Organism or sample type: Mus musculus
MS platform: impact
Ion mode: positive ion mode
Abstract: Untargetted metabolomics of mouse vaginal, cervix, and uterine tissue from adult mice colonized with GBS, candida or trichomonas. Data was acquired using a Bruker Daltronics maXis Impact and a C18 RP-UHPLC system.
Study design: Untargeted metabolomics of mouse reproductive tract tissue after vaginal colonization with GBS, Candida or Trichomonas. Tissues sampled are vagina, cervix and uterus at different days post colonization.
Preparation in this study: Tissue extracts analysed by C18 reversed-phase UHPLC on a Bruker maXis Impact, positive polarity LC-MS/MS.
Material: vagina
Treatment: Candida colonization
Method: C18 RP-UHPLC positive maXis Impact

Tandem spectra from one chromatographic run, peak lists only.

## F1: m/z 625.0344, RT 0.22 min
393.9699 2
413.9760 1
415.9724 2
455.9862 2
475.9942 3
477.9889 4
540.0058 11
558.0169 4
622.0290 100
623.0318 17

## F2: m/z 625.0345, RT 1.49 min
393.9706 2
413.9760 1
415.9728 1
455.9881 2
475.9935 2
477.9899 4
540.0067 10
558.0170 3
622.0294 100
623.0327 17

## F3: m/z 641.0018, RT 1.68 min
393.9587 5
582.0176 13
602.0228 100
603.0245 13
641.0073 7

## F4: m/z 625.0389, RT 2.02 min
393.9703 2
413.9775 1
415.9725 2
455.9877 2
475.9932 2
477.9891 4
540.0058 10
558.0170 3
622.0292 100
623.0325 17

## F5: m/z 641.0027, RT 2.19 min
518.0024 9
562.0200 5
582.0150 12
602.0213 100
603.0262 19
637.9734 6

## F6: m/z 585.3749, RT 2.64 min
102.0912 33
123.1158 9
202.1075 40
203.1101 6
284.1863 8
302.1940 10
385.2740 10
402.2097 10
558.0201 9
585.3744 100

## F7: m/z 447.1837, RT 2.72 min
90.0569 5
120.0810 16
121.0847 6
149.0230 17
359.2502 6
447.1835 100

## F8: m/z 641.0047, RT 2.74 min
517.9985 7
562.0143 6
582.0200 12
602.0233 100
603.0196 18
604.0312 5
617.9721 5
622.0292 7
641.0063 7

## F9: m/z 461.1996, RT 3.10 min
459.1826 36
461.2005 100

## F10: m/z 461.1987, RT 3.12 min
459.1157 4
459.1848 44
461.1992 100

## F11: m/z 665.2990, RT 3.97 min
110.0712 3
129.1048 5
136.0745 3
461.2023 3
475.2110 4
602.0256 5
622.0270 20
663.2821 3
663.3677 7
665.2977 100

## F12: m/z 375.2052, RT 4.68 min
134.0617 4
135.0666 14
331.2151 7
373.1875 15
375.2052 100

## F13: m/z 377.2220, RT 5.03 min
331.2188 5
375.2017 12
377.2213 100

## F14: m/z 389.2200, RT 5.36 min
370.8834 2
389.2205 100

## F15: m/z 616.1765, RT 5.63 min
498.1522 1
540.0038 2
543.1435 1
555.1690 2
556.1742 1
557.1640 28
558.1665 11
559.1685 2
614.1824 6
616.1779 100

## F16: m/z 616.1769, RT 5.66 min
498.1504 1
540.0058 1
543.1470 1
555.1680 2
556.1719 1
557.1638 32
558.1667 12
559.1697 2
614.1811 7
616.1771 100

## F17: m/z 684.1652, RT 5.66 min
521.1382 47
522.1410 25
594.1708 44
595.1738 21
612.1873 12
638.1548 8
654.1678 9
656.1707 100
657.1731 43
658.1722 9

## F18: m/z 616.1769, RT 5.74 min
498.1494 1
543.1500 1
555.1691 2
556.1704 1
557.1640 34
558.1669 13
559.1695 3
614.1819 7
616.1776 100

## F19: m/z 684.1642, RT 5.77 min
437.1966 12
521.1394 60
522.1422 27
539.1531 12
579.1553 9
594.1699 57
595.1697 22
612.1769 12
656.1697 100
657.1724 41

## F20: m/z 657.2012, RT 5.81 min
557.1619 10
558.1676 5
614.1815 7
615.1835 4
616.1772 100
617.1803 41
618.1815 9
634.1859 2

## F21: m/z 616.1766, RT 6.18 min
477.9893 1
498.1494 1
540.0065 3
555.1685 3
557.1638 33
558.1670 13
559.1691 2
572.1533 2
614.1783 8
616.1772 100

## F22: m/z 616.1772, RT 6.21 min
498.1501 1
540.0108 2
555.1674 2
556.1734 1
557.1639 27
558.1671 11
559.1713 2
572.1470 2
614.1831 8
616.1773 100

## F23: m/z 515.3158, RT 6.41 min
86.0966 4
104.1074 43
105.1116 3
146.9828 18
184.0739 4
313.2746 20
415.2205 2
459.2488 100
460.2502 17
478.3334 3

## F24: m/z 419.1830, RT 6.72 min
141.0889 4
146.9850 6
221.0541 6
285.1162 6
321.1436 12
341.1761 5
359.1920 13
419.1829 100

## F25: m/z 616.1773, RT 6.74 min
393.9733 7
455.9885 5
475.9982 3
477.9844 5
540.0115 18
557.1650 29
558.0204 9
558.1653 17
614.1826 6
616.1774 100

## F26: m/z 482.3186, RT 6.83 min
239.1379 3
275.1556 9
283.2126 3
283.2633 100
284.2679 23
310.3100 5
341.3053 17
342.3119 6

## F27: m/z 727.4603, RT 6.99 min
184.0743 20
526.2968 1
727.4593 100

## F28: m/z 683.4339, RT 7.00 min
104.1062 2
184.0740 3
487.2822 3
488.2773 1
546.3537 2
683.4338 100

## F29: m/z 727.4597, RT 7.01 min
104.1075 3
184.0735 25
361.2878 2
546.3582 2
727.4595 100

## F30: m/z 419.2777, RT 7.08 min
293.1366 5
297.2800 25
298.2815 10
419.2776 100

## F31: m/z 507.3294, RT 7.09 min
184.0741 2
341.3020 2
461.2650 3
507.3296 100

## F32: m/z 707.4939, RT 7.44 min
184.0746 11
185.0795 1
311.3087 1
705.5318 1
707.4916 100

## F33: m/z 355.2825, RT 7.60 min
282.3181 5
285.1772 7
303.1847 17
355.2840 100

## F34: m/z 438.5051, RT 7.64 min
184.0706 5
438.5035 100

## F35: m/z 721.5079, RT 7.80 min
184.0741 100
279.2676 7
361.2734 47
362.2769 10
364.2615 12
542.4935 17
577.5099 6
583.5074 5
666.4818 18
721.5084 72

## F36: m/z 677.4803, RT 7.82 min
184.0734 12
677.4806 100

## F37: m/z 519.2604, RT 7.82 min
184.0733 4
251.0486 4
307.1089 4
363.1722 12
373.2090 3
517.3756 3
519.2595 100

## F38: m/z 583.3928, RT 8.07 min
184.0715 5
558.0092 4
583.3948 100

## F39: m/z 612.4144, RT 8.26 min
612.2909 4
612.4133 100

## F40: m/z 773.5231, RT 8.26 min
146.9827 11
164.0104 13
184.0742 100
385.2709 29
386.2743 8
573.4963 9
631.5092 8
729.4811 26
730.4822 10
773.5203 40

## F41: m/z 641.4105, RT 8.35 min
301.2113 3
556.3603 1
639.3950 23
641.4079 100

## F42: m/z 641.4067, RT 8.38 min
639.3914 20
641.4056 100

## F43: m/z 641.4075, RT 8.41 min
283.2673 2
311.3000 2
371.2656 4
638.3707 3
639.3905 29
641.4072 100

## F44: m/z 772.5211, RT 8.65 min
120.9674 16
164.0094 19
184.0739 100
226.9547 12
385.2762 11
387.2934 12
729.4794 36
730.4924 13
769.4918 15
772.5168 51

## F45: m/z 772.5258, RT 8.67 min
120.9664 14
164.0096 34
184.0745 100
226.9514 34
385.2747 18
387.2896 24
729.4821 41
730.4861 20
769.4903 22
772.5186 59

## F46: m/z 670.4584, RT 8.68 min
117.0906 4
311.2633 9
667.4232 4
670.4581 100

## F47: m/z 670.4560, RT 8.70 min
184.0728 3
226.9505 2
667.4229 3
670.4577 100

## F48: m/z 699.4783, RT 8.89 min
158.9639 2
184.0738 100
185.0761 3
226.9520 5
311.2576 4
311.2912 2
337.2743 6
364.2630 2
559.5078 2
699.4801 41

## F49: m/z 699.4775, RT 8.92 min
95.0883 3
117.0900 3
158.9665 3
184.0743 61
311.2578 6
311.2953 4
337.2747 17
338.2730 4
559.5045 3
699.4772 100

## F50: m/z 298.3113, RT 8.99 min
184.8920 17
298.3126 100

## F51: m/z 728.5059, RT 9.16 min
146.9829 37
184.0745 49
337.2744 55
338.2801 9
339.2905 14
523.4719 14
545.4545 15
585.5232 24
669.4470 18
728.5005 100

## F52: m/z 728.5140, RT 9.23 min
146.9820 22
184.0736 100
337.2740 38
338.2792 11
339.2889 12
523.4737 10
545.4553 10
585.5232 9
669.4491 10
728.5069 31

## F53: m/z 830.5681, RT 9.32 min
86.0973 20
146.9825 91
184.0741 71
625.5151 21
647.5019 92
648.5068 41
771.4940 66
772.4972 40
828.5452 13
830.5653 100

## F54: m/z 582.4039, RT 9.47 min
158.9671 5
226.9542 4
243.9435 6
582.4042 100

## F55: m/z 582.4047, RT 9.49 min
129.9857 6
184.8880 6
582.4039 100

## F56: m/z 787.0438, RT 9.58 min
120.9663 4
164.0086 9
184.0742 100
185.0780 13
605.5495 4
627.5376 4
649.5193 10
747.4932 7
783.5679 5
787.0435 17

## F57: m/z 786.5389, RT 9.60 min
146.9820 3
164.0092 6
184.0739 100
185.0766 9
605.5475 3
649.5173 9
747.4936 4
783.5726 7
784.5803 4
786.5431 20

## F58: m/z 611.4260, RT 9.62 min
184.0750 10
200.9545 7
282.2858 7
310.3099 7
327.3448 7
608.4645 6
609.4212 7
611.4257 100

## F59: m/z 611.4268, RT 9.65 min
104.1079 3
184.0736 9
200.9539 3
282.2772 4
299.3037 3
310.3161 5
327.3379 3
565.5704 3
609.4637 3
611.4266 100

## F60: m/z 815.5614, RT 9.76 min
146.9796 8
184.0744 89
185.0753 8
207.9971 15
755.4991 14
756.4986 7
780.5465 8
812.5173 37
813.5192 24
815.5647 100

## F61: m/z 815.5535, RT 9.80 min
146.9824 5
184.0741 65
207.9993 15
226.9539 5
755.4991 19
756.4993 5
780.5621 6
812.5166 33
813.5209 11
815.5624 100

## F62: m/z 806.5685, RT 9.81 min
146.9830 90
184.0737 100
601.5232 24
621.4821 18
623.4995 52
624.5054 27
747.4950 58
748.4977 32
804.5485 26
806.5649 95

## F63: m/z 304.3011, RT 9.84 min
80.0511 24
304.3013 100

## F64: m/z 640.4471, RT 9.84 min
200.9522 3
216.9287 5
638.7540 8
640.4474 100

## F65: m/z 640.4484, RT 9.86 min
129.9909 3
265.9624 3
638.7603 4
640.4478 100

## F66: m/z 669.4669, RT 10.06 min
90.9789 7
158.9651 18
216.9280 4
226.9516 39
227.9588 6
265.9630 10
669.4691 100

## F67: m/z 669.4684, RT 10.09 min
90.9797 6
158.9653 16
226.9518 42
265.9693 4
362.9236 6
669.4702 100

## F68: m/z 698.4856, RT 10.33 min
90.9781 6
129.9891 5
158.9644 15
216.9223 5
226.9518 54
294.9508 4
698.4875 100

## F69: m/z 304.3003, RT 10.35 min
80.0503 17
304.3004 100

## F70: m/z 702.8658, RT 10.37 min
90.9754 8
129.9870 7
158.9645 19
184.0765 7
226.9521 100
265.9635 9
294.9389 8
362.9279 9
699.4872 16
699.9923 7

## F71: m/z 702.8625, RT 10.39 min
90.9767 16
129.9882 9
158.9648 32
184.0793 8
226.9523 100
227.9595 8
265.9615 13
294.9409 8
362.9299 14
699.4913 15

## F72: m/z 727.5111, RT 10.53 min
129.9894 4
158.9642 13
216.9219 18
226.9527 33
265.9621 6
320.8650 5
420.8926 5
685.4396 7
725.5135 5
727.5098 100

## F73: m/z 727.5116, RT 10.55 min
158.9639 12
216.9226 18
226.9510 37
252.8781 9
265.9684 9
320.8665 12
352.9020 8
362.9275 6
420.8894 6
727.5082 100

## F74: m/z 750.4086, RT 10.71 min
129.9879 2
158.9626 2
216.9258 3
226.9534 10
361.2741 4
693.3487 2
709.3802 100
710.3826 43
711.3796 52
712.3809 22

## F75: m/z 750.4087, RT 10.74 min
158.9636 2
216.9257 1
226.9527 7
361.2744 2
709.3812 100
710.3833 46
711.3825 49
712.3830 21
713.3881 4
750.4119 3

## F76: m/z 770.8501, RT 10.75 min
90.9764 6
158.9647 21
164.0090 3
226.9523 100
265.9627 18
294.9357 6
362.9271 25
430.9154 15
731.5032 5
770.8553 4

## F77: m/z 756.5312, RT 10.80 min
158.9657 4
184.0741 51
216.9234 13
226.9520 35
265.9604 7
352.8986 5
711.3748 17
712.3838 100
713.3871 25
756.5263 36

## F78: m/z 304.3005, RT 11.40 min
80.0495 16
304.3009 100

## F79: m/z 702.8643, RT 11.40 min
90.9771 9
129.9869 3
158.9651 22
226.9523 100
227.9539 4
228.9534 1
265.9630 7
294.9401 6
362.9258 11
430.9142 3

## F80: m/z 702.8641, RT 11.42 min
90.9769 8
129.9862 3
158.9649 28
226.9524 100
227.9546 4
265.9618 7
294.9416 5
304.9747 2
362.9279 13
430.9146 5

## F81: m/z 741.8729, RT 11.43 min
129.9873 15
158.9655 33
197.9718 7
200.9534 13
226.9529 80
265.9622 100
266.9681 9
294.9410 9
362.9275 13
401.9341 8

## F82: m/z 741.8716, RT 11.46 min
129.9888 23
158.9656 25
197.9752 12
200.9501 9
226.9519 82
265.9626 100
266.9675 8
401.9422 10
469.9303 10
599.5006 10

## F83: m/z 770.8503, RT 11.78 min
90.9770 7
129.9876 2
158.9644 16
226.9523 100
227.9563 4
228.9564 2
265.9608 8
294.9382 6
362.9273 22
430.9123 14

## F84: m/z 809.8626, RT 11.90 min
129.9888 9
158.9653 13
197.9751 11
226.9518 83
265.9620 100
362.9258 15
401.9377 22
430.9071 8
469.9258 12
537.9180 6

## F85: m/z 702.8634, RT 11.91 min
90.9769 10
129.9877 2
158.9644 29
159.9678 1
226.9521 100
227.9546 3
265.9619 5
294.9415 5
362.9281 13
430.9136 4

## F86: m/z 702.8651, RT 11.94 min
90.9767 10
129.9895 3
158.9649 24
226.9522 100
227.9532 2
228.9555 2
265.9629 4
294.9405 7
362.9270 15
430.9135 4

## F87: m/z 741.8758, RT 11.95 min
129.9875 11
158.9669 15
226.9526 61
265.9626 100
266.9751 5
362.9272 11
401.9358 12
430.9215 6
469.9207 6
599.5083 5

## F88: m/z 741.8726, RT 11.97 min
90.9771 8
129.9882 21
158.9650 20
197.9750 14
226.9529 87
265.9625 100
362.9268 14
401.9388 22
430.9082 7
469.9250 8

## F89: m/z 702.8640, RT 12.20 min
90.9775 8
158.9647 22
184.0746 2
226.9524 100
227.9560 3
294.9397 5
339.2898 2
362.9275 17
430.9129 7
498.9001 1

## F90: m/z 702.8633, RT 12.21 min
90.9768 6
158.9646 23
184.0755 3
226.9520 100
227.9541 3
294.9392 4
339.2901 2
362.9270 15
363.9345 1
430.9149 5
